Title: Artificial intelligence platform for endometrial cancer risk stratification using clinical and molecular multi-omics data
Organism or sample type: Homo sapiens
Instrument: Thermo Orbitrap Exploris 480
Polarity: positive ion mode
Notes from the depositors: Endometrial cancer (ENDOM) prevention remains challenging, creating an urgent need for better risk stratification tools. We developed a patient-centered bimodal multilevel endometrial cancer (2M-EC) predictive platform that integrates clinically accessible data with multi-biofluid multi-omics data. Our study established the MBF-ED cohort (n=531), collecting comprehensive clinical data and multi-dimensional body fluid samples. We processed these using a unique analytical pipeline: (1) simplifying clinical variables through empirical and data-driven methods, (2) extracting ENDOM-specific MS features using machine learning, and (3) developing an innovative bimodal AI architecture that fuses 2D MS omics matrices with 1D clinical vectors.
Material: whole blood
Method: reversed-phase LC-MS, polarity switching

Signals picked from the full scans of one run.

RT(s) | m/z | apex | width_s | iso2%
472 | 416.337 | 1.4e6 | 6 | -
472 | 302.269 | 1.3e6 | 7 | -
472 | 307.227 | 4.3e5 | 7 | -
473 | 301.141 | 4.5e6 | 6 | -
473 | 268.264 | 2.5e6 | 3 | -
473 | 440.358 | 2.3e6 | 3 | -
473 | 279.159 | 1.9e6 | 6 | -
473 | 371.327 | 1.6e6 | 3 | -
473 | 476.336 | 1.2e6 | 3 | -
473 | 417.337 | 9.6e5 | 5 | -
473 | 556.280 | 8.8e5 | 7 | -
473 | 445.313 | 7.5e5 | 3 | -
473 | 241.118 | 7.3e5 | 3 | -
473 | 167.034 | 6.5e5 | 5 | -
474 | 683.474 | 5.9e6 | 4 | -
474 | 481.232 | 1.8e6 | 6 | -
474 | 205.086 | 1.6e6 | 6 | -
474 | 625.284 | 1.6e6 | 5 | -
474 | 311.222 | 7.7e5 | 9 | -
474 | 423.331 | 5.6e5 | 5 | -
474 | 300.290 | 5.1e5 | 3 | -
474 | 98.097 | 5.0e5 | 34 | -
474 | 200.201 | 4.8e6 | 3 | -
474 | 117.110 | 2.5e6 | 77 | -
474 | 339.251 | 1.8e6 | 3 | -
474 | 399.251 | 6.2e5 | 3 | -
475 | 492.309 | 1.9e6 | 4 | -
475 | 419.315 | 8.4e5 | 4 | -
475 | 459.308 | 7.2e5 | 7 | -
475 | 514.291 | 5.4e5 | 5 | -
475 | 273.185 | 4.8e5 | 3 | -
475 | 452.313 | 4.2e5 | 3 | -
475 | 522.259 | 2.4e6 | 3 | -
475 | 416.316 | 2.0e6 | 5 | -
475 | 413.305 | 1.9e6 | 3 | -
475 | 395.294 | 1.4e6 | 3 | -
475 | 783.572 | 1.3e6 | 4 | -
475 | 396.332 | 1.1e6 | 3 | -
475 | 358.368 | 1.0e6 | 3 | -
475 | 466.298 | 1.0e6 | 7 | -
475 | 379.306 | 9.2e5 | 3 | -
475 | 389.268 | 9.0e5 | 8 | -
475 | 401.287 | 8.2e5 | 3 | -
475 | 538.275 | 5.5e5 | 3 | -
475 | 642.427 | 5.5e5 | 3 | -
475 | 277.285 | 5.1e5 | 32 | -
475 | 501.317 | 5.0e5 | 7 | -
476 | 397.310 | 1.7e6 | 5 | -
476 | 762.557 | 1.1e6 | 4 | -
476 | 429.261 | 7.3e5 | 4 | -
476 | 854.583 | 6.9e5 | 5 | -
477 | 617.434 | 6.1e6 | 4 | -
477 | 575.267 | 2.3e6 | 4 | -
477 | 985.626 | 1.3e6 | 3 | -
477 | 957.593 | 1.1e6 | 2 | -
477 | 835.292 | 9.5e5 | 4 | -
477 | 660.246 | 9.3e5 | 4 | -
477 | 374.326 | 6.9e5 | 3 | -
477 | 133.135 | 6.1e5 | 14 | -
477 | 156.138 | 4.9e5 | 62 | -
477 | 431.217 | 5.1e6 | 4 | -
477 | 935.609 | 3.3e6 | 3 | -
477 | 450.298 | 2.8e6 | 4 | -
477 | 506.264 | 1.7e6 | 4 | -
477 | 83.060 | 7.4e5 | 63 | -
477 | 132.131 | 5.3e5 | 11 | -
477 | 608.921 | 5.0e5 | 4 | -
477 | 479.335 | 4.5e5 | 7 | -
477 | 520.241 | 4.5e5 | 5 | -
477 | 365.268 | 4.4e5 | 4 | -
478 | 595.421 | 6.4e6 | 4 | -
478 | 76.076 | 5.5e6 | 8 | -
478 | 100.112 | 4.7e6 | 71 | -
478 | 476.277 | 4.1e6 | 7 | -
478 | 718.531 | 1.6e6 | 4 | -
478 | 498.259 | 1.3e6 | 7 | -
478 | 480.308 | 1.2e6 | 3 | -
478 | 506.324 | 9.8e5 | 4 | -
478 | 446.323 | 8.8e5 | 3 | -
478 | 335.279 | 8.6e5 | 3 | -
478 | 144.175 | 7.9e5 | 15 | -
478 | 387.251 | 7.1e5 | 4 | -
478 | 427.320 | 6.9e5 | 5 | -
478 | 118.128 | 6.7e5 | 14 | -
478 | 810.556 | 6.6e5 | 6 | -
478 | 73.084 | 4.2e5 | 11 | -
479 | 766.530 | 1.2e6 | 5 | -
479 | 118.128 | 6.7e5 | 11 | -
479 | 357.261 | 5.5e5 | 3 | -
479 | 688.520 | 8.8e5 | 5 | -
479 | 335.258 | 7.1e5 | 7 | -
479 | 132.145 | 6.3e5 | 17 | -
480 | 573.408 | 5.8e6 | 4 | -
480 | 674.505 | 2.2e6 | 4 | -
480 | 474.358 | 1.1e6 | 3 | -
480 | 130.159 | 7.5e5 | 63 | -
480 | 490.459 | 6.5e5 | 3 | -
480 | 173.078 | 4.2e5 | 8 | -
481 | 239.164 | 1.5e6 | 3 | -
481 | 279.232 | 1.1e6 | 5 | -
